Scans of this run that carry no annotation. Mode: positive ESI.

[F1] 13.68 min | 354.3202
77.0059=11.94
99.0622=28.96
101.0414=12.62
113.0789=30.98
117.0727=17.96
131.0890=24.12
147.0834=10.62
295.2819=34.08
296.2827=11.45
313.2920=55.62
314.2939=20.01
331.3020=100.00
332.3040=24.11
354.3184=33.69

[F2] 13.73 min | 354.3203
61.0121=12.23
77.0061=15.70
99.0634=23.33
101.0415=12.87
113.0779=32.37
117.0729=16.52
131.0886=25.44
147.0833=10.00
295.2793=27.29
313.2913=67.33
314.2944=18.46
331.3021=100.00
332.3070=32.37
354.3160=25.51

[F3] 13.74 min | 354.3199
61.0103=8.79
77.0050=14.17
99.0623=28.12
101.0417=11.49
113.0780=39.11
117.0725=25.61
131.0900=31.27
145.1059=10.05
295.2808=30.03
313.2917=65.48
314.2953=17.55
331.3025=100.00
332.3074=30.57
354.3158=30.49

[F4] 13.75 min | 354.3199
75.0270=11.38
99.0630=22.14
101.0420=10.20
113.0776=29.64
117.0739=18.23
127.0931=9.86
131.0898=17.00
147.0827=10.70
295.2807=29.27
313.2919=75.34
314.2923=19.73
331.3015=100.00
332.3056=24.52
354.3208=35.94

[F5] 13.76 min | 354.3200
75.0259=15.62
77.0057=19.43
99.0632=21.07
101.0434=14.72
113.0786=32.81
117.0726=26.22
127.0924=12.48
131.0888=29.66
295.2809=29.35
313.2922=77.10
314.2954=15.86
331.3025=100.00
332.3054=27.95
354.3193=34.86

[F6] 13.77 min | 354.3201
77.0060=15.06
79.0216=11.85
99.0629=22.05
113.0781=32.23
117.0731=17.59
127.0930=13.31
129.0731=10.60
131.0889=27.83
295.2792=37.70
313.2918=71.88
314.2942=19.73
331.3021=100.00
332.3055=30.30
354.3180=36.25

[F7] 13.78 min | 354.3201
75.0278=8.65
77.0050=13.48
99.0626=29.03
101.0411=12.52
113.0777=26.51
117.0742=12.73
131.0890=18.23
295.2794=27.59
313.2904=63.28
314.2957=16.42
331.3025=100.00
332.3062=20.76
333.3016=8.65
354.3178=36.28

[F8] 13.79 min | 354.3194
75.0260=14.40
77.0064=16.24
99.0627=21.00
101.0415=15.20
113.0771=21.80
117.0730=19.48
127.0954=12.26
131.0886=27.69
295.2811=29.88
313.2918=56.25
314.2953=16.05
331.3025=100.00
332.3023=21.20
354.3167=31.37

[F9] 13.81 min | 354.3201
77.0061=13.70
99.0623=28.44
101.0409=15.37
113.0787=39.16
117.0727=22.07
129.0726=14.18
131.0883=29.22
295.2804=23.33
296.2828=13.11
313.2913=75.78
314.2943=17.16
331.3030=100.00
332.3039=27.76
354.3200=21.50

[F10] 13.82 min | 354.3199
77.0052=15.67
99.0630=24.68
101.0428=14.28
113.0780=17.42
117.0734=27.29
127.0930=9.01
131.0890=24.84
295.2807=27.47
296.2863=8.45
313.2910=61.28
314.2964=8.69
331.3025=100.00
332.3057=26.54
354.3188=24.30

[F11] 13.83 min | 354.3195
61.0121=12.13
75.0268=14.67
77.0065=17.33
99.0623=20.17
113.0782=26.03
117.0727=28.83
131.0885=29.03
295.2838=31.52
296.2870=10.96
313.2917=64.55
314.2941=14.51
331.3027=100.00
332.3056=24.44
354.3175=36.25

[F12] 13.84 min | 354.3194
61.0128=11.37
77.0052=14.83
99.0618=18.74
101.0420=10.53
113.0777=23.58
117.0732=21.08
129.0740=11.23
131.0888=22.99
295.2812=24.63
313.2919=65.97
314.2955=15.11
331.3032=100.00
332.3036=23.17
354.3181=38.87

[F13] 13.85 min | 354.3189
75.0269=12.95
77.0061=12.00
99.0612=22.18
101.0424=17.99
113.0793=28.20
117.0731=24.16
131.0883=30.79
295.2828=33.28
313.2929=73.58
314.2964=20.25
331.3016=100.00
332.3065=34.64
333.3045=12.02
354.3180=26.61

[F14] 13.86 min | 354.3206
77.0056=13.01
99.0632=20.52
101.0417=14.49
113.0779=26.59
117.0735=27.51
129.0736=10.44
131.0895=26.03
147.0845=9.56
295.2824=29.13
313.2934=67.04
314.2935=13.75
331.3031=100.00
332.3063=21.57
354.3180=25.46

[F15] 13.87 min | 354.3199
75.0271=16.16
77.0062=12.99
99.0629=31.76
113.0779=29.49
117.0736=24.07
129.0717=11.66
131.0900=30.76
147.0823=11.66
295.2816=35.60
313.2915=78.86
314.2950=16.09
331.3031=100.00
332.3038=31.42
354.3187=30.54

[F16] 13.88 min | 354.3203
89.0431=13.06
97.1018=10.59
99.0623=25.68
101.0416=13.05
113.0779=31.45
117.0732=17.52
129.0737=8.83
131.0897=20.83
295.2807=21.50
313.2917=59.72
314.2968=15.71
331.3039=100.00
332.3045=25.07
354.3191=28.08

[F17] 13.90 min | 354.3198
77.0053=10.75
99.0627=21.75
101.0408=15.53
113.0785=23.75
117.0736=16.85
129.0728=10.88
131.0890=29.17
147.0826=10.49
295.2824=23.65
313.2924=62.99
314.2968=17.40
331.3032=100.00
332.3055=33.03
354.3186=28.93

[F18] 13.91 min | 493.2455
59.0525=0.78
103.0600=0.65
103.0759=1.91
183.0304=0.56
208.0900=0.54
240.0988=0.67
301.0811=1.58
493.2432=100.00

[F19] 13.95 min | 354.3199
75.0271=16.42
77.0050=15.33
99.0619=25.42
113.0778=32.10
117.0731=27.88
127.0952=13.27
131.0901=19.42
145.1040=12.01
295.2817=36.72
313.2921=69.58
314.2921=21.44
331.3027=100.00
332.3058=29.76
354.3175=35.16

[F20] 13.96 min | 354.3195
77.0058=10.91
99.0627=21.46
101.0440=10.35
113.0782=21.95
117.0737=15.49
131.0872=22.44
145.1046=8.56
295.2831=32.50
296.2849=11.04
313.2916=75.24
314.2945=19.70
331.3024=100.00
332.3050=28.61
354.3195=27.42

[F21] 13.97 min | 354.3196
61.0114=14.20
75.0263=13.48
99.0628=24.61
101.0416=9.91
113.0783=30.47
117.0740=15.61
131.0890=17.47
295.2810=35.86
313.2935=63.28
314.2960=18.55
331.3030=100.00
332.3036=25.29
333.3048=13.20
354.3193=32.25

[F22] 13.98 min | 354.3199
75.0276=14.99
77.0061=24.46
99.0626=39.50
113.0790=31.79
117.0729=32.98
127.0930=11.79
131.0897=37.72
295.2815=30.93
296.2852=10.86
313.2921=83.45
314.2967=15.48
331.3022=100.00
332.3041=31.32
354.3190=43.73

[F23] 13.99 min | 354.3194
77.0066=21.14
99.0633=18.91
101.0418=15.22
113.0793=26.39
117.0733=28.30
127.0941=8.91
131.0896=23.97
295.2819=27.81
296.2838=10.13
313.2920=77.93
314.2965=18.15
331.3030=100.00
332.3029=33.18
354.3188=31.96

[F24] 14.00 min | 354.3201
61.0107=10.97
75.0270=9.42
77.0064=19.95
99.0621=22.96
101.0413=15.48
113.0793=31.23
117.0749=19.35
131.0896=29.17
295.2792=32.96
313.2910=59.42
314.2972=17.98
331.3025=100.00
332.3062=24.18
354.3179=27.59

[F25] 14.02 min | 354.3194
75.0264=13.05
77.0063=17.85
99.0613=28.05
101.0424=17.08
113.0785=35.67
117.0746=21.98
131.0887=36.13
147.0837=15.42
295.2804=37.43
296.2851=14.71
313.2921=73.05
331.3024=100.00
332.3051=25.61
354.3190=39.04

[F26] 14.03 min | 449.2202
101.0070=0.54
107.9656=0.51
147.1023=0.63
165.0944=0.98
172.9393=0.57
194.9955=0.52
389.7720=0.52
393.9471=0.50
402.3261=0.73
443.1640=0.57
449.2196=100.00

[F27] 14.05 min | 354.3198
75.0270=24.00
77.0057=17.35
99.0627=32.20
101.0420=19.80
113.0781=38.45
117.0730=31.59
127.0926=16.24
131.0892=27.08
295.2824=32.71
313.2919=80.81
314.2921=19.34
331.3013=100.00
332.3036=26.66
354.3185=28.37

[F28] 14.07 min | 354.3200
75.0264=9.52
77.0057=14.11
99.0629=26.56
101.0415=10.89
113.0780=36.06
117.0729=20.01
131.0885=26.88
147.0832=11.00
295.2815=38.89
313.2926=73.68
314.2958=19.09
331.3026=100.00
332.3070=26.49
354.3183=30.98

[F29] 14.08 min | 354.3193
75.0271=13.84
77.0056=11.84
95.0171=9.53
99.0624=28.88
111.0641=8.88
113.0770=23.75
117.0727=19.52
131.0886=23.56
295.2819=28.91
313.2918=69.09
314.2942=24.41
331.3020=100.00
332.3046=31.62
354.3176=27.47

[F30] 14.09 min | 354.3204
61.0105=11.56
77.0048=11.39
99.0623=21.51
101.0413=16.21
113.0777=30.64
117.0737=19.63
131.0885=27.05
147.0849=11.46
295.2810=20.62
313.2908=62.06
314.2935=18.33
331.3023=100.00
332.3056=28.25
354.3178=24.21

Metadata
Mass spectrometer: Maxis II HD Bruker q-TOF
Preparation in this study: Natural product library plate 15 injected at 5 or 10 uL; Bruker Maxis II HD q-TOF, data-dependent MS/MS with varied filtering windows.
Material: NIH natural products library plate 15
Method: filtering window 7 Da
Dataset: Filtering window from 0.5 to 10 Da - NIH natural products plate 15
Tags: Spectral libraries, Filtering windows, NIH
